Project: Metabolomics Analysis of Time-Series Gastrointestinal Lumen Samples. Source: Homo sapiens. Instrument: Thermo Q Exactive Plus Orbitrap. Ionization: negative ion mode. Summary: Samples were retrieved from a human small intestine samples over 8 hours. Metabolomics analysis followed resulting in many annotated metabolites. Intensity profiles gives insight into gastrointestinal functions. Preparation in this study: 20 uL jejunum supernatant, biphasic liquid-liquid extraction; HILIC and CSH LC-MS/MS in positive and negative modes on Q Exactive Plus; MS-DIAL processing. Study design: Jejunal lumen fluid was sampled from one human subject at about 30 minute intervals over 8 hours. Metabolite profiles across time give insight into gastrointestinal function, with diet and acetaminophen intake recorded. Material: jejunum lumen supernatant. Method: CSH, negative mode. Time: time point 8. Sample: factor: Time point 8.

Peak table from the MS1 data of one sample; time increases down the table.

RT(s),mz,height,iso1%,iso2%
261,730.5452,1.8e5,-,-
261,446.3746,1.3e5,-,-
261,381.3724,4.8e5,33,-
261,469.2641,2.2e5,-,-
261,394.2615,1.8e5,-,-
261,414.8859,1.6e5,-,-
262,212.0149,1.3e6,-,-
262,212.0995,2.1e5,-,-
262,212.0515,2.0e5,-,-
263,211.2258,2.4e5,-,-
264,137.0259,2.3e5,-,-
264,473.3831,2.3e5,-,-
264,253.2164,1.4e5,-,-
265,671.5998,9.0e5,50,12
265,743.6390,3.7e5,54,-
265,423.3080,2.2e5,-,-
265,269.2477,1.4e5,-,-
265,701.6410,9.4e5,33,-
265,385.3310,7.6e5,25,-
265,503.3315,7.5e5,23,-
265,375.3016,7.3e5,29,48
265,524.3757,7.3e5,42,-
265,439.3030,7.3e5,13,-
265,785.6856,6.9e5,50,-
265,453.3123,6.8e5,-,-
265,477.3582,5.8e5,42,-
265,489.3157,5.3e5,19,-
265,463.3419,5.2e5,-,-
265,757.6697,3.4e5,-,-
265,492.3607,3.1e5,-,-
265,455.3091,2.0e5,-,-
265,571.3193,1.9e5,-,-
265,397.2840,6.7e5,37,57
265,135.0342,2.9e5,-,-
266,454.3163,1.8e5,-,-
266,370.8670,1.5e5,-,-
267,365.3409,5.4e5,33,-
267,212.9262,3.4e5,-,-
267,549.3911,3.0e5,27,-
267,573.4356,2.9e5,-,-
267,211.2264,2.6e5,-,-
267,773.5315,1.3e5,-,-
267,213.1360,1.3e5,-,-
269,835.5326,4.9e5,51,-
270,213.0204,1.6e5,-,-
270,747.5643,1.3e5,-,-
271,126.9996,8.5e5,-,-
271,748.5118,4.9e5,40,40
271,772.5562,1.8e5,-,-
271,712.5356,1.8e5,29,-
272,394.2612,1.5e5,-,-
272,575.4661,2.1e5,45,-
272,213.0881,1.7e5,-,-
273,212.0141,8.7e5,-,-
273,288.9077,3.1e5,-,-
273,583.4016,1.4e5,-,-
274,573.3731,8.2e5,41,38
274,140.9996,7.6e5,-,-
274,537.3963,3.5e5,38,-
274,597.4177,1.8e5,28,-
275,139.0054,3.3e5,-,-
275,213.1360,1.4e5,-,-
276,212.0516,2.1e5,-,-
276,718.5371,1.5e5,-,-
276,709.5243,2.6e5,43,-
276,685.4798,2.1e5,-,-
276,686.4833,1.7e5,-,-
276,226.0895,1.6e5,-,-
276,148.1116,1.5e5,-,-
277,212.1272,9.2e5,-,-
277,126.9996,8.3e5,-,-
277,135.0341,2.6e5,-,-
277,838.5579,1.2e5,-,-
277,861.5476,5.2e5,49,10
278,297.9964,1.6e5,-,-
278,292.9446,1.6e5,-,-
278,669.4851,2.1e5,-,-
278,745.5460,1.4e5,-,-
279,135.0341,2.5e5,-,-
279,212.0516,1.8e5,-,-
279,575.4663,2.0e5,47,-
279,418.9115,1.3e5,-,-
280,212.0207,7.0e5,-,-
281,212.1341,6.5e5,-,-
281,344.9293,1.2e5,-,-
281,744.5532,1.4e5,-,-
281,295.2267,2.0e5,-,-
282,358.9449,1.2e5,-,-
282,573.3731,1.8e5,-,-
282,693.5289,2.3e5,-,-
282,374.8932,1.6e5,-,-
282,775.5955,1.2e5,-,-
283,358.9938,1.3e5,-,-
283,373.0090,1.6e5,-,-
283,325.1831,2.3e5,-,-
283,846.6314,1.7e5,-,-
283,393.2935,1.3e5,-,-
284,212.0149,1.1e6,-,-
284,116.9709,1.8e5,-,-
284,211.2260,2.6e5,-,-
285,887.5632,2.9e5,63,-
286,212.1268,7.7e5,-,-
286,135.0342,2.4e5,-,-
286,435.3439,7.8e5,32,-
286,411.2996,2.3e5,-,-
286,399.3463,1.5e5,-,-
286,685.6153,1.4e5,-,-
286,449.3286,7.8e5,32,68
286,212.0481,1.9e5,-,-
286,393.2831,1.6e5,-,-
286,517.3467,1.5e5,-,-
286,774.5708,1.4e5,-,-
287,527.3060,2.5e5,44,-
287,750.5279,3.2e5,-,-
287,421.3285,2.9e5,-,-
287,814.5589,2.7e5,62,-
288,761.5799,1.1e6,49,-
288,445.2200,3.2e5,-,-
288,850.5701,1.6e5,36,-
288,747.5651,1.3e5,-,-
289,135.0343,2.4e5,-,-
289,299.0052,1.8e5,-,-
289,484.3291,1.3e5,-,-
289,508.3478,1.6e5,-,-
290,667.4693,1.9e5,31,-
290,213.1350,1.6e5,-,-
290,447.2166,1.4e5,-,-
290,126.9996,9.7e5,-,-
290,482.3316,2.8e5,-,-
290,864.5739,2.6e5,43,-
290,212.0958,2.4e5,-,-
291,137.0259,1.4e5,-,-
291,214.0799,8.6e5,6,-
291,230.0479,2.9e5,-,-
291,403.3571,1.8e5,-,-
291,157.0855,1.3e5,-,-
291,121.0278,1.3e5,-,-
292,344.1343,3.6e5,16,-
292,533.4212,3.0e5,-,-
292,691.5137,2.4e5,49,-
292,284.2667,2.0e5,-,-
292,159.9741,2.0e5,-,-
292,416.3085,1.7e5,-,-
292,126.9997,1.0e6,3,-
292,293.1748,9.4e5,-,-
292,449.3109,9.0e5,33,-
292,750.5274,6.5e5,40,36
292,774.5716,4.0e5,32,-
292,419.3184,4.0e5,39,-
292,298.1290,3.8e5,-,-
292,714.5505,3.7e5,48,-
292,223.0190,3.4e5,-,-
292,672.4138,2.6e5,-,-
292,341.2685,2.5e5,-,-
292,396.9294,2.2e5,-,-
292,619.4595,1.9e5,-,-
292,414.8860,1.9e5,-,-
292,695.5457,1.9e5,57,-
292,593.4412,1.8e5,-,-
292,393.2945,1.7e5,-,-
292,213.0193,1.6e5,-,-
292,658.3985,1.6e5,-,-
292,383.1735,1.4e5,-,-
292,186.1123,1.3e5,-,-
293,184.0421,5.0e5,-,-
293,166.0314,3.2e5,-,-
293,314.9267,2.5e5,-,-
293,212.0516,2.5e5,-,-
293,262.0200,2.2e5,-,-
293,291.0066,1.9e5,-,-
293,370.2427,1.7e5,-,-
293,287.9933,1.3e5,-,-
293,135.0343,2.7e5,-,-
293,671.5012,1.6e5,-,-
294,331.2661,6.2e5,17,-
294,378.2748,4.9e5,-,-
294,368.2457,4.5e5,-,-
294,393.2832,2.7e5,21,-
294,394.2616,2.7e5,-,-
294,269.0874,2.2e5,-,-
294,447.2169,1.6e5,-,-
294,465.3246,1.6e5,-,-
294,294.1784,1.6e5,-,-
294,137.0258,1.3e5,-,-
294,358.1500,9.6e5,24,-
294,557.4557,4.7e5,41,-
294,126.0908,2.0e5,-,-
294,379.2672,1.7e5,-,-
294,256.0819,1.6e5,-,-
294,344.9295,1.3e5,-,-
294,471.3830,1.3e5,-,-
294,336.9631,1.3e5,-,-
294,316.1030,2.5e5,-,-
294,577.4131,1.9e5,-,-
294,213.1355,1.7e5,-,-
294,688.4991,1.4e5,-,-
295,433.3338,7.2e5,31,-
295,197.0473,1.9e5,-,-
295,139.0054,6.7e5,-,-
295,711.5404,2.9e5,40,-
295,226.0896,1.7e5,-,-
295,213.1327,1.5e5,-,-
295,533.4043,1.2e5,-,-
296,126.9996,9.8e5,-,-
296,436.3779,1.8e5,-,-
296,697.5243,1.4e5,-,-
296,305.0220,1.6e5,-,-
296,209.0032,1.4e5,-,-
296,212.0205,9.7e5,-,-
296,135.0341,2.3e5,-,-
297,212.0139,8.8e5,-,-
297,687.4953,2.1e5,-,-
297,212.0468,1.5e5,-,-
298,268.9003,1.2e5,-,-
299,790.5581,2.3e5,48,-
299,586.4588,1.9e5,-,-
299,209.9331,1.2e5,-,-
300,212.0135,8.1e5,-,-
300,212.1277,1.2e6,-,-
300,137.0258,1.3e5,-,-
301,544.4484,1.0e6,46,35
301,840.5741,9.7e5,45,13
301,695.5446,4.9e5,-,-
301,671.5008,3.5e5,-,-
301,568.4924,3.1e5,38,-
301,763.5954,2.2e5,-,-
301,681.5295,1.4e5,-,-
301,218.0052,1.2e5,-,-
301,863.5634,6.8e5,59,-
301,571.4675,1.9e5,-,-
301,118.0282,1.7e5,-,-
302,126.9996,8.7e5,-,-
302,212.9260,2.6e5,-,-
302,481.3288,9.7e5,36,-
302,286.9109,4.6e5,-,-
302,469.2643,2.5e5,-,-
302,696.5480,2.3e5,-,-
302,672.5040,1.5e5,-,-
303,447.2169,1.9e5,-,-
303,734.5327,1.9e5,-,-
303,213.0192,1.7e5,-,-
303,288.9077,2.6e5,-,-
303,148.1116,1.9e5,-,-
303,866.5888,1.4e5,-,-
304,212.0197,1.2e6,-,-
304,508.3477,2.2e5,-,-
304,220.0188,2.1e5,-,-
304,394.2616,2.0e5,-,-
304,137.0258,1.7e5,-,-
304,669.4850,4.6e5,47,75
304,483.3257,3.8e5,38,-
304,311.1676,2.9e5,-,-
304,445.3520,2.8e5,24,-
304,557.4556,2.0e5,-,-
304,370.2424,1.7e5,-,-
305,344.1343,3.9e5,-,-
305,694.5328,2.9e5,-,-
305,129.0541,1.3e5,-,-
305,831.5350,8.5e5,64,13
305,913.5371,2.6e5,28,-
305,212.0993,2.0e5,-,-
305,286.1107,1.5e5,-,-
306,816.5740,6.4e5,50,-
306,419.3182,3.2e5,-,-
306,304.2119,2.3e5,-,-
306,187.6338,2.1e5,-,-
306,570.4636,1.8e5,-,-
306,199.1692,1.8e5,-,-
306,256.0819,1.6e5,-,-
306,749.9222,1.5e5,-,-
306,463.3265,1.3e6,37,-
306,693.5295,6.6e5,-,-
306,187.3828,5.2e5,-,-
306,679.5132,3.5e5,63,-
306,762.5827,3.5e5,-,-
306,594.5085,2.9e5,-,-
306,187.3881,2.7e5,-,-
306,230.0479,2.5e5,-,-
306,701.5579,2.4e5,-,-
306,284.2665,1.9e5,-,-
306,213.1324,1.6e5,-,-
306,126.0908,1.5e5,-,-
306,269.0873,1.3e5,-,-
307,293.1747,8.5e5,21,-
307,449.3106,7.1e5,27,-
307,358.1499,6.9e5,22,-
307,1500.0672,2.5e5,-,-
307,197.0473,1.8e5,-,-
307,1466.1137,1.8e5,97,-
307,298.1289,3.1e5,-,-
307,135.0342,2.8e5,-,-
307,316.1029,2.2e5,-,-
308,559.4711,4.3e5,-,-
308,857.5979,3.4e5,47,-
308,843.5818,1.8e5,-,-
308,214.0789,1.0e6,-,-
308,699.6312,7.4e5,58,-
308,735.7217,7.4e5,39,-
308,761.5794,7.4e5,-,-
308,552.4072,7.0e5,44,-
308,413.3621,6.8e5,38,-
308,423.4196,6.2e5,36,-
308,435.3440,5.5e5,23,-
308,403.3331,5.4e5,17,41
308,813.7171,4.5e5,75,-
308,143.1062,3.2e5,-,-
308,541.3218,6.1e5,40,-
309,139.0054,6.6e5,-,-
309,467.3354,3.2e5,-,-
309,212.0959,2.6e5,-,-
309,210.0584,2.5e5,-,-
309,226.0896,1.7e5,-,-
309,450.3630,4.1e5,-,-
309,262.0200,2.5e5,-,-
310,425.3154,2.2e5,-,-
310,213.1352,2.0e5,-,-
310,517.3470,1.4e5,-,-
310,212.0135,7.1e5,-,-
310,232.9781,2.1e5,-,-
310,233.9229,1.8e5,-,-
310,531.3622,1.8e5,-,-
310,116.9269,1.3e5,-,-
311,156.9418,1.9e5,-,-
312,445.2200,3.2e5,-,-
312,211.2260,2.7e5,-,-
312,292.8905,2.1e5,-,-
312,310.9011,1.9e5,-,-
312,447.2169,1.4e5,-,-
312,155.9454,1.8e5,-,-
312,137.0260,1.4e5,-,-
312,533.4557,1.3e5,-,-
312,212.1259,4.7e5,-,-
312,287.9104,1.2e5,-,-
313,116.9708,1.8e5,-,-
313,213.0890,1.6e5,-,-
313,269.2477,1.3e5,-,-
313,212.1074,1.3e5,-,-
314,208.9335,6.9e5,-,-
314,286.9109,4.5e5,-,-
314,176.9478,3.2e5,-,-
314,297.9965,1.6e5,-,-
314,137.0255,1.3e5,-,-
315,210.9303,4.0e5,-,-
315,575.4665,2.5e5,-,-
315,370.2425,1.5e5,-,-
315,447.2170,1.4e5,-,-
316,126.9996,8.8e5,-,-
316,232.9235,1.1e6,-,-
316,481.3289,1.0e6,31,-
316,212.1274,9.9e5,15,-
316,842.5894,8.4e5,56,16
316,508.3478,2.9e5,-,-
316,212.0480,2.0e5,-,-
316,484.3289,1.8e5,-,-
316,288.9077,2.7e5,-,-
316,669.4855,2.2e5,50,25
316,439.2820,1.8e5,-,-
317,218.0052,1.3e5,-,-
317,212.0148,1.3e6,12,4
317,483.3258,4.1e5,-,-
317,137.0259,1.5e5,-,-
318,904.6167,3.8e5,67,-
318,212.0482,1.9e5,-,-
319,878.6016,1.3e6,52,17
319,212.9261,3.5e5,-,-
320,212.1331,1.1e6,-,-
320,582.5090,1.3e5,-,-
321,558.4640,4.0e5,-,-
321,234.9196,3.0e5,-,-
321,213.0213,1.5e5,-,-
321,588.4747,1.4e5,-,-
321,212.0993,1.8e5,-,-
322,212.0201,9.2e5,-,-
322,623.4431,2.5e5,44,22
323,254.9600,2.4e5,-,-
323,199.1692,1.5e5,-,-
323,647.4878,5.4e5,43,-
323,633.4717,1.5e5,-,-
323,383.1736,1.3e5,-,-
323,297.1519,1.3e5,-,-
324,230.0480,2.4e5,-,-
324,220.0190,1.8e5,-,-
324,358.9939,1.5e5,-,-
324,316.1033,2.1e5,-,-
324,373.0092,1.6e5,-,-
324,157.0855,1.3e5,-,-
324,619.4601,1.4e5,-,-
324,416.3086,1.3e5,-,-
325,126.9996,1.1e6,-,-
325,358.1501,6.6e5,20,-
325,293.1748,6.5e5,-,-
325,433.3338,5.6e5,-,-
325,449.3109,4.8e5,26,-
325,378.2748,4.0e5,-,-
325,419.3185,3.1e5,36,-
325,298.1290,3.1e5,-,-
325,862.6063,2.5e5,64,-
325,393.2834,2.4e5,-,-
325,445.3524,2.1e5,47,-
325,381.3725,1.5e5,-,-
